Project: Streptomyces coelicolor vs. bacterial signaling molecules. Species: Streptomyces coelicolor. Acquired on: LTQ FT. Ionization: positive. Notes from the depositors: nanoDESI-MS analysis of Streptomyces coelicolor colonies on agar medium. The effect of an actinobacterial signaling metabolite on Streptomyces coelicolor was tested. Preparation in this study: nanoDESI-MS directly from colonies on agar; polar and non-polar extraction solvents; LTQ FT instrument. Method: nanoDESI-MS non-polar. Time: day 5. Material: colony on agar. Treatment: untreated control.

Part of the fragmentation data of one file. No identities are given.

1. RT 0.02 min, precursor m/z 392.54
377.189,1.000
295.186,0.422
252.118,0.391
175.088,0.275
378.190,0.270
238.112,0.214
253.175,0.207
230.147,0.177
360.237,0.168
239.119,0.160
375.282,0.145
161.001,0.111
292.202,0.098
306.206,0.097
281.119,0.095
320.200,0.094
296.129,0.087
334.234,0.080

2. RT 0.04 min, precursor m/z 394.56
379.231,1.000
378.257,0.441
238.040,0.344
252.023,0.307
239.049,0.285
380.217,0.281
253.033,0.233
377.270,0.121
362.324,0.120
175.084,0.119
296.146,0.103
240.029,0.086
254.042,0.085
160.944,0.085
175.919,0.069
232.093,0.069
376.240,0.063
295.112,0.062

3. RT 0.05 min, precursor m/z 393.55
377.233,1.000
379.259,0.646
252.186,0.491
295.155,0.405
238.154,0.377
378.201,0.288
175.106,0.279
239.163,0.264
253.181,0.252
360.288,0.163
230.233,0.162
161.090,0.159
375.266,0.147
292.173,0.096
306.175,0.094
281.195,0.092
280.189,0.088
320.219,0.083

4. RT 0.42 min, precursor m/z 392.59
377.248,1.000
295.136,0.472
252.071,0.416
378.228,0.284
174.983,0.276
253.063,0.236
238.102,0.207
239.062,0.189
360.218,0.189
230.131,0.186
375.221,0.132
161.022,0.118
281.112,0.105
292.053,0.100
334.160,0.095
306.138,0.094
296.136,0.093
320.187,0.092

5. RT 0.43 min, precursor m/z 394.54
379.356,1.000
378.340,0.400
238.263,0.330
252.225,0.254
253.213,0.222
380.261,0.187
296.233,0.115
377.363,0.097
362.336,0.092
240.259,0.073
361.386,0.065
295.258,0.063
254.223,0.062
376.385,0.057
336.344,0.040
308.320,0.036
280.279,0.035
363.324,0.034

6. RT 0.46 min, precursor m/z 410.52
395.217,1.000
378.228,0.718
392.293,0.441
396.205,0.289
379.249,0.236
377.219,0.178
240.063,0.173
393.281,0.164
394.289,0.079
255.131,0.079
382.435,0.076
241.206,0.042
238.188,0.038
391.347,0.037
350.303,0.034
224.225,0.030
254.142,0.029
269.213,0.026

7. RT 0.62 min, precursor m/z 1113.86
1080.952,1.000
1082.296,0.663
1081.631,0.284
1072.502,0.102
928.317,0.071
845.364,0.033
1046.091,0.032

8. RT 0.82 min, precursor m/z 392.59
377.234,1.000
295.143,0.476
252.041,0.399
378.218,0.287
175.001,0.273
253.054,0.230
238.115,0.199
239.026,0.187
360.186,0.178
230.145,0.173
375.261,0.152
281.127,0.111
320.112,0.110
160.988,0.106
306.172,0.103
296.231,0.094
294.110,0.090
334.174,0.090

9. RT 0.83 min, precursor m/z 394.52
379.236,1.000
378.235,0.446
238.124,0.353
239.116,0.277
252.105,0.255
253.120,0.253
380.226,0.243
175.103,0.130
296.185,0.126
362.344,0.114
377.331,0.110
161.029,0.104
240.092,0.082
254.136,0.078
295.225,0.075
361.306,0.066
376.324,0.063
232.214,0.059

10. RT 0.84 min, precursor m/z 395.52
379.354,1.000
238.184,0.303
380.253,0.225
239.216,0.217
252.198,0.201
253.181,0.127
362.370,0.097
377.356,0.077
161.171,0.068
378.381,0.055
175.147,0.052
240.206,0.050
120.106,0.039
254.164,0.038
363.344,0.036
381.242,0.035
336.324,0.032
308.212,0.028

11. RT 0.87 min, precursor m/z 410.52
395.249,1.000
378.234,0.693
392.291,0.434
396.233,0.237
379.237,0.215
393.246,0.191
377.221,0.191
240.167,0.185
394.288,0.086
255.048,0.071
241.038,0.053
382.421,0.051
238.138,0.037
254.092,0.035
391.248,0.029
239.141,0.026
268.186,0.024
213.025,0.024

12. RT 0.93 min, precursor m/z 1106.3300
1073.708,1.000
1072.989,0.549
1046.407,0.142
1074.612,0.136
1047.278,0.106
911.489,0.082
990.553,0.051
1065.093,0.051
528.321,0.029
912.676,0.029
991.774,0.029

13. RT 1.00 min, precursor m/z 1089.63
1057.282,1.000
1030.668,0.548
1031.544,0.274
1032.120,0.171
1058.286,0.136
1016.632,0.090
754.409,0.085
975.221,0.072
974.321,0.070
879.593,0.063
942.134,0.059
951.545,0.039
959.909,0.033
1022.455,0.029
881.000,0.028
952.455,0.026

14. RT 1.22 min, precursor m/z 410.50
395.230,1.000
378.211,0.673
392.279,0.471
379.289,0.245
396.225,0.240
240.097,0.223
393.312,0.215
377.258,0.166
394.342,0.097
382.397,0.063
255.143,0.056
241.097,0.040
254.148,0.038
238.157,0.033
268.183,0.031
391.334,0.028
224.226,0.027
175.075,0.026

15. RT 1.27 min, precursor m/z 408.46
376.197,1.000
393.272,0.399
377.283,0.244
240.141,0.209
390.169,0.171
392.251,0.155
391.213,0.125
394.363,0.109
238.142,0.083
239.148,0.071
246.229,0.066
161.086,0.059
253.146,0.059
252.175,0.054
175.039,0.046
241.131,0.042
308.129,0.035
189.090,0.031

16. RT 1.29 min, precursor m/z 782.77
749.475,1.000
750.573,0.680
765.504,0.464
664.379,0.414
764.460,0.391
582.373,0.268
766.501,0.261
751.539,0.260
665.253,0.170
682.358,0.156
583.362,0.146
454.221,0.100
554.448,0.066
763.499,0.046
767.590,0.043

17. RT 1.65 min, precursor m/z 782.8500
749.465,1.000
750.521,0.574
765.490,0.499
664.347,0.428
582.472,0.289
751.594,0.283
665.491,0.263
764.430,0.241
766.455,0.164
636.277,0.080
763.143,0.050
537.364,0.025
661.545,0.023
755.636,0.022
666.455,0.021

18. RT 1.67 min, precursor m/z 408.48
376.251,1.000
393.204,0.445
377.232,0.268
240.062,0.254
392.227,0.148
390.285,0.143
391.325,0.123
394.271,0.114
238.166,0.109
239.135,0.070
246.210,0.066
253.133,0.065
161.012,0.064
252.104,0.055
174.990,0.054
241.141,0.029
308.191,0.025
351.300,0.025

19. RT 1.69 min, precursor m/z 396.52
380.216,1.000
238.981,0.246
240.039,0.153
253.030,0.143
381.366,0.134
238.030,0.125
363.227,0.099
378.171,0.097
252.072,0.093
379.208,0.087
254.140,0.067
161.061,0.034
337.304,0.033
233.196,0.030
162.066,0.027
174.994,0.025
176.009,0.025
219.153,0.024

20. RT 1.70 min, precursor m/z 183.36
165.062,1.000
166.132,0.689
155.066,0.688
69.903,0.473
154.046,0.420
109.005,0.348
83.957,0.192
98.869,0.155
138.135,0.141
143.138,0.135
86.048,0.117
167.182,0.063
136.091,0.059
156.000,0.050

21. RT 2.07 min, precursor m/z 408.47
376.270,1.000
393.229,0.439
377.214,0.270
240.128,0.237
390.295,0.194
238.078,0.160
391.319,0.154
392.255,0.151
394.330,0.131
252.138,0.089
160.993,0.082
239.136,0.079
246.205,0.066
253.157,0.059
175.041,0.044
241.129,0.032
268.076,0.031
308.252,0.028

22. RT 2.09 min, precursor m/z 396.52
380.210,1.000
239.105,0.289
253.051,0.187
240.061,0.156
238.083,0.139
381.238,0.139
378.275,0.104
379.287,0.100
363.260,0.087
254.047,0.083
252.082,0.077
161.072,0.051
233.241,0.042
174.997,0.032
364.343,0.031
219.221,0.030
120.087,0.029
162.076,0.029

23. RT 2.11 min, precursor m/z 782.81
749.583,1.000
750.539,0.445
751.545,0.344
765.346,0.315
664.338,0.302
764.604,0.256
582.476,0.121
583.358,0.109
682.459,0.085
766.420,0.062
536.509,0.047
659.364,0.026
454.273,0.022
747.364,0.022

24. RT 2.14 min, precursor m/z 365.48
202.925,1.000
351.170,0.167
348.213,0.128
347.221,0.100
203.994,0.094
213.165,0.089
156.074,0.074
238.051,0.067
251.081,0.065
185.082,0.052
349.263,0.049
346.251,0.040
275.194,0.038
334.284,0.027
322.217,0.026
226.178,0.023

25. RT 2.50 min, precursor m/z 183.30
164.918,1.000
166.024,0.253
136.028,0.243
155.104,0.200
69.930,0.184
154.007,0.129
109.012,0.104
137.047,0.078
156.042,0.028
166.955,0.026

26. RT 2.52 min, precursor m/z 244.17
227.087,1.000
226.045,0.746
147.005,0.612
225.070,0.255
111.985,0.245
181.126,0.244
217.057,0.166
128.953,0.124
228.135,0.117
130.087,0.086
120.039,0.055
215.049,0.048

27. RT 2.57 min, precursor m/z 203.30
185.055,1.000
143.023,0.491
69.927,0.224
86.004,0.200
186.102,0.200
112.953,0.140
158.049,0.096
170.000,0.051

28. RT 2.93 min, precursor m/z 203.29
185.070,1.000
175.090,0.414
142.981,0.383
69.944,0.296
186.091,0.167
85.998,0.152
131.954,0.085
112.860,0.084
157.182,0.038

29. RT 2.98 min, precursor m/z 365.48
203.019,1.000
348.136,0.122
351.327,0.105
204.094,0.098
347.145,0.071
213.177,0.066
184.998,0.047
251.124,0.046
253.227,0.033
239.097,0.031
201.088,0.026
155.997,0.023
252.101,0.022

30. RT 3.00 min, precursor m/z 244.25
226.977,1.000
226.022,0.613
147.066,0.575
217.140,0.278
181.100,0.255
111.960,0.197
225.156,0.127
129.039,0.083
228.020,0.069
215.092,0.059
148.082,0.050
201.142,0.040

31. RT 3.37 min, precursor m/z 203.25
185.048,1.000
69.926,0.451
142.959,0.418
185.995,0.275
175.132,0.263
86.088,0.178
132.046,0.145
154.864,0.119
176.040,0.105
112.863,0.101
158.182,0.051
157.091,0.050
187.182,0.045

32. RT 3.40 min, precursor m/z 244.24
227.082,1.000
226.030,0.618
147.002,0.472
217.161,0.383
225.061,0.337
111.999,0.168
129.047,0.122
215.076,0.119
228.131,0.108
181.095,0.092
147.920,0.063
120.049,0.043

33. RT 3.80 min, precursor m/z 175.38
156.957,1.000
158.062,0.862
59.903,0.463
115.974,0.299
158.983,0.270
130.080,0.228
148.049,0.051
113.995,0.037
147.099,0.036
146.038,0.034
128.985,0.032

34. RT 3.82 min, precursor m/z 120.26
92.989,1.000
73.948,0.644
103.007,0.548
101.954,0.384
90.906,0.167
94.000,0.045

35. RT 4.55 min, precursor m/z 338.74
321.265,1.000
303.233,0.532
322.354,0.201
304.314,0.085
240.203,0.083
226.180,0.068
268.213,0.058
254.267,0.057
198.135,0.039
184.149,0.038
282.337,0.038
212.225,0.028
156.048,0.024
169.991,0.020
163.088,0.020

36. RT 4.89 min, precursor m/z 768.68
751.363,1.000
650.290,0.996
568.305,0.960
750.412,0.527
651.329,0.493
752.331,0.391
668.350,0.333
569.382,0.264
454.099,0.230
733.315,0.193
652.363,0.172
667.363,0.148
622.315,0.143
554.296,0.137
734.343,0.125
468.207,0.117
469.195,0.102
669.440,0.096

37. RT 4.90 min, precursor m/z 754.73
737.373,1.000
636.315,0.954
554.256,0.864
637.410,0.529
736.430,0.427
654.264,0.362
454.097,0.274
555.365,0.270
738.352,0.261
635.263,0.195
719.420,0.176
537.302,0.150
608.276,0.147
653.312,0.147
455.220,0.116
638.392,0.114
553.413,0.087
609.335,0.076

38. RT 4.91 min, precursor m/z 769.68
751.317,1.000
650.295,0.853
568.322,0.761
651.341,0.470
752.404,0.395
668.353,0.369
750.370,0.339
569.354,0.282
733.391,0.212
652.348,0.211
554.250,0.155
454.247,0.141
669.403,0.113
667.464,0.100
468.304,0.089
734.482,0.087
622.362,0.077
537.214,0.075

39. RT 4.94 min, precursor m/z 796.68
779.445,1.000
678.326,0.909
596.343,0.842
679.389,0.640
778.399,0.506
696.344,0.376
597.434,0.274
780.401,0.226
761.411,0.203
680.491,0.143
454.178,0.137
695.379,0.126
554.340,0.113
650.430,0.100
496.279,0.090
762.463,0.080
537.343,0.076
697.456,0.068

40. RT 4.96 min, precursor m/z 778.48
761.439,1.000
596.425,0.324
678.412,0.271
679.532,0.268
760.475,0.247
695.377,0.164
743.330,0.080
734.545,0.070
496.321,0.067
696.404,0.060
563.226,0.036
437.406,0.031
677.410,0.029

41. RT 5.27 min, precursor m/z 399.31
380.183,1.000
381.227,0.738
163.013,0.570
382.257,0.368
383.324,0.236
354.293,0.205
250.132,0.130
236.228,0.130
370.270,0.127
301.155,0.112
355.186,0.107
266.152,0.094
252.089,0.086
283.048,0.077
329.275,0.070
269.178,0.068
175.187,0.065
298.139,0.060

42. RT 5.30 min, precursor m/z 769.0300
650.312,1.000
751.385,0.991
568.344,0.938
651.340,0.534
750.455,0.470
668.291,0.379
752.387,0.332
569.288,0.253
733.387,0.206
652.394,0.158
667.337,0.155
454.132,0.147
554.394,0.147
649.341,0.111
622.291,0.100
469.198,0.094
537.274,0.091
669.337,0.086

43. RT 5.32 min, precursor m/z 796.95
678.352,1.000
779.366,0.955
596.311,0.916
778.407,0.547
679.393,0.504
696.438,0.323
780.504,0.311
597.359,0.273
761.333,0.187
695.361,0.157
680.475,0.156
454.222,0.145
537.302,0.117
554.369,0.110
697.405,0.109
650.445,0.083
497.302,0.078
762.419,0.070

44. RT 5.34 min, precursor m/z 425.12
406.268,1.000
392.220,0.920
407.224,0.400
409.301,0.309
393.265,0.150
357.195,0.077
177.000,0.062
408.192,0.062
410.404,0.054
310.251,0.042
191.100,0.041
396.431,0.038
256.144,0.031
365.236,0.024
380.309,0.023
375.262,0.023
316.272,0.022
379.317,0.022

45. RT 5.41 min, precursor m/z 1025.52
616.087,1.000
409.356,0.129
617.211,0.108
1007.218,0.041

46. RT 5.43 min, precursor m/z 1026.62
616.190,1.000
617.274,0.266
409.345,0.115
1009.345,0.054

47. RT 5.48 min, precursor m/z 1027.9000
617.145,1.000
616.226,0.582
618.288,0.274
410.404,0.159
1009.145,0.056
409.369,0.055

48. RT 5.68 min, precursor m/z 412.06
396.239,1.000
379.264,0.693
393.274,0.339
380.343,0.101
397.229,0.068
383.381,0.065
394.282,0.064
241.097,0.061
395.315,0.053
240.196,0.047
256.032,0.042
378.360,0.042
255.060,0.035
269.168,0.023
351.378,0.022

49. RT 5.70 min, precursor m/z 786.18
767.530,1.000
768.452,0.384
571.425,0.205
753.533,0.196
543.414,0.146
564.420,0.140
667.376,0.131
529.564,0.118
531.424,0.107
557.415,0.090
623.568,0.082
769.629,0.079
544.647,0.072
585.548,0.056
517.271,0.054
392.362,0.049
685.320,0.047
552.405,0.038

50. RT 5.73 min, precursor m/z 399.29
380.190,1.000
381.112,0.860
382.266,0.856
163.089,0.664
383.277,0.344
384.392,0.224
370.342,0.193
354.189,0.164
301.177,0.108
286.154,0.106
175.084,0.101
356.370,0.101
214.130,0.100
283.145,0.098
339.264,0.095
368.317,0.083
327.191,0.068
207.996,0.062

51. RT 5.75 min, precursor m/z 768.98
751.387,1.000
650.241,0.957
568.339,0.912
750.415,0.457
651.327,0.431
668.297,0.341
752.360,0.251
733.398,0.186
454.099,0.157
569.356,0.150
554.315,0.146
667.341,0.128
652.312,0.124
649.370,0.104
468.165,0.098
622.338,0.093
469.276,0.085
537.356,0.072

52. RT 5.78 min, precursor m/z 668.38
568.304,1.000
650.235,0.510
649.301,0.264
569.418,0.082
651.421,0.048
567.354,0.036

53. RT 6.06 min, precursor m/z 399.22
381.214,1.000
380.278,0.962
382.155,0.697
163.083,0.462
383.203,0.399
384.358,0.185
246.138,0.091
390.133,0.090
314.948,0.089
392.869,0.085
250.133,0.085
286.232,0.084
298.364,0.043
337.182,0.039
367.182,0.038
242.182,0.038
301.091,0.038
175.182,0.037

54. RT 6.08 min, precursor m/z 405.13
391.343,1.000
387.201,0.507
386.170,0.495
374.296,0.422
252.167,0.388
309.272,0.328
175.063,0.287
389.398,0.205
239.141,0.187
292.187,0.175
224.874,0.173
214.053,0.166
237.939,0.133
161.011,0.098
378.362,0.093
359.263,0.091
372.277,0.088
320.363,0.077

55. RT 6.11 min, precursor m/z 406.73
391.197,1.000
374.267,0.390
252.091,0.351
174.949,0.297
392.317,0.258
309.210,0.258
389.279,0.240
238.165,0.234
239.133,0.199
244.244,0.182
388.312,0.178
306.254,0.134
253.108,0.121
375.343,0.117
292.129,0.116
348.060,0.107
240.142,0.104
334.285,0.098

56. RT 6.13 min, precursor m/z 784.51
766.376,1.000
665.378,0.693
583.279,0.568
751.513,0.408
765.391,0.383
683.387,0.345
666.423,0.323
767.508,0.307
582.344,0.171
584.416,0.143
748.409,0.136
538.453,0.133
752.600,0.130
682.434,0.126
524.431,0.107
555.340,0.093
564.377,0.092
664.358,0.082

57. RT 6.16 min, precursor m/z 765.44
748.429,1.000
666.488,0.343
665.369,0.219
583.357,0.181
747.326,0.157
718.321,0.064
597.455,0.030
667.364,0.029

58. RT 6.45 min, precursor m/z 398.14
382.307,1.000
380.351,0.486
379.224,0.387
381.303,0.275
369.355,0.233
241.094,0.149
240.062,0.148
365.339,0.120
254.221,0.114
255.173,0.111
353.307,0.104
163.084,0.083
383.329,0.071
354.204,0.067
251.102,0.066
242.242,0.065
239.055,0.052
162.116,0.051

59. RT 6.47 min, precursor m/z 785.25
767.480,1.000
766.489,0.353
752.506,0.329
666.344,0.273
564.408,0.196
392.325,0.169
684.406,0.168
583.318,0.152
584.376,0.141
531.405,0.131
753.399,0.119
639.445,0.110
571.591,0.109
543.502,0.105
529.319,0.103
539.465,0.093
667.451,0.076
510.365,0.075

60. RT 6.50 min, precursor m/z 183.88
166.037,1.000
165.007,0.710
109.035,0.655
69.954,0.569
155.016,0.533
137.064,0.444
154.033,0.261
156.069,0.245
167.087,0.231
98.949,0.223
138.041,0.197
66.901,0.154
94.917,0.110
112.998,0.080
82.905,0.078
85.911,0.072
84.956,0.066
142.954,0.065

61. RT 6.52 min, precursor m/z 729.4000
710.362,1.000
319.282,0.769
610.503,0.635
411.249,0.606
611.423,0.566
385.330,0.412
712.348,0.395
529.496,0.385
335.141,0.369
401.222,0.237
711.556,0.200
303.284,0.190
386.187,0.177
410.378,0.169
684.360,0.154
609.413,0.123
530.592,0.114
499.230,0.109

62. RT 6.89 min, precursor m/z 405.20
391.286,1.000
386.356,0.529
292.192,0.432
252.038,0.423
389.265,0.412
175.169,0.360
374.274,0.357
309.281,0.336
387.238,0.311
334.353,0.294
239.120,0.237
378.267,0.228
253.240,0.218
244.273,0.212
306.172,0.208
213.882,0.187
225.036,0.179
295.274,0.153

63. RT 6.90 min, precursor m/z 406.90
376.241,1.000
393.250,0.292
391.242,0.255
160.980,0.138
392.232,0.115
238.089,0.076
374.221,0.071
268.089,0.065
390.202,0.065
175.002,0.061
378.258,0.060
252.044,0.057
240.094,0.056
364.167,0.054
363.189,0.049
239.177,0.046
375.272,0.045
389.151,0.042

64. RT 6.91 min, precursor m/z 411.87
396.251,1.000
379.226,0.890
393.272,0.583
394.275,0.246
380.358,0.172
241.162,0.156
397.217,0.155
395.298,0.120
239.973,0.088
383.325,0.087
213.084,0.076
255.128,0.055
378.235,0.050
256.157,0.047
351.256,0.037
381.312,0.027
229.170,0.023
214.113,0.022

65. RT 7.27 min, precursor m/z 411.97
396.221,1.000
379.255,0.714
393.269,0.476
380.253,0.158
397.262,0.126
241.062,0.103
394.233,0.071
383.350,0.068
240.064,0.067
395.263,0.064
378.257,0.044
256.148,0.043
255.140,0.040
351.358,0.031
214.090,0.021
161.097,0.021

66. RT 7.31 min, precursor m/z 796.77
779.379,1.000
678.378,0.996
596.292,0.938
778.357,0.516
679.354,0.436
696.382,0.378
780.511,0.365
597.438,0.236
680.412,0.183
761.487,0.166
454.105,0.162
554.330,0.149
537.419,0.143
677.464,0.133
695.394,0.121
650.463,0.118
497.333,0.103
697.384,0.102

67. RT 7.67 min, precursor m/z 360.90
303.210,1.000
304.245,0.993
245.110,0.917
343.201,0.902
318.201,0.415
342.148,0.300
214.045,0.228
344.280,0.222
213.130,0.216
317.243,0.194
290.150,0.167
305.238,0.165
221.116,0.164
263.163,0.148
276.217,0.128
345.264,0.128
228.234,0.116
332.316,0.116

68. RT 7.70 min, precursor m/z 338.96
321.188,1.000
322.169,0.397
320.194,0.286
241.134,0.202
303.245,0.195
176.182,0.106
210.177,0.082
307.180,0.073
212.091,0.071
163.099,0.069
294.134,0.059
137.861,0.042
248.136,0.038
217.951,0.038
295.188,0.037

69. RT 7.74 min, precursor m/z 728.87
710.421,1.000
709.406,0.486
711.441,0.474
385.194,0.467
303.371,0.437
519.375,0.431
685.344,0.370
609.441,0.355
611.416,0.319
319.331,0.307
335.161,0.305
409.236,0.279
610.373,0.263
411.338,0.208
529.356,0.200
684.531,0.141
693.364,0.139
386.046,0.098

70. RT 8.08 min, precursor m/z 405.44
391.363,1.000
386.295,0.458
309.272,0.431
292.154,0.389
175.100,0.375
374.223,0.322
252.215,0.301
244.303,0.230
239.125,0.183
387.225,0.164
389.324,0.161
238.123,0.146
160.988,0.140
334.228,0.138
306.149,0.124
308.146,0.124
295.233,0.117
253.187,0.117

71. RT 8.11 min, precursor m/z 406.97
391.234,1.000
252.095,0.492
374.181,0.393
174.999,0.308
309.125,0.302
389.262,0.287
238.005,0.275
392.228,0.270
244.188,0.213
253.098,0.209
239.058,0.177
375.289,0.148
393.249,0.143
390.297,0.136
306.205,0.121
161.056,0.117
292.149,0.117
348.332,0.116

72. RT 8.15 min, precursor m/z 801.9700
545.380,1.000
559.353,0.811
558.397,0.277
546.471,0.274
537.515,0.227
523.564,0.222
783.505,0.210
573.484,0.178
557.413,0.143
768.530,0.137
572.434,0.122
782.483,0.114
531.408,0.111
544.524,0.097
769.472,0.075
532.473,0.075
560.585,0.068
550.522,0.045

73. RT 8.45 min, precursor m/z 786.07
767.384,1.000
752.602,0.435
768.497,0.306
543.463,0.291
531.413,0.261
584.434,0.199
753.773,0.162
557.410,0.157
529.428,0.148
766.413,0.147
666.177,0.135
667.454,0.129
571.515,0.113
517.453,0.098
564.369,0.087
585.318,0.076
556.592,0.068
684.499,0.067

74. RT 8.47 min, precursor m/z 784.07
765.412,1.000
664.284,0.704
766.409,0.621
582.318,0.608
665.285,0.594
750.478,0.529
583.348,0.411
682.366,0.352
751.605,0.342
764.497,0.242
666.407,0.186
683.360,0.164
747.336,0.142
454.094,0.132
748.478,0.127
554.367,0.111
483.276,0.097
681.538,0.081
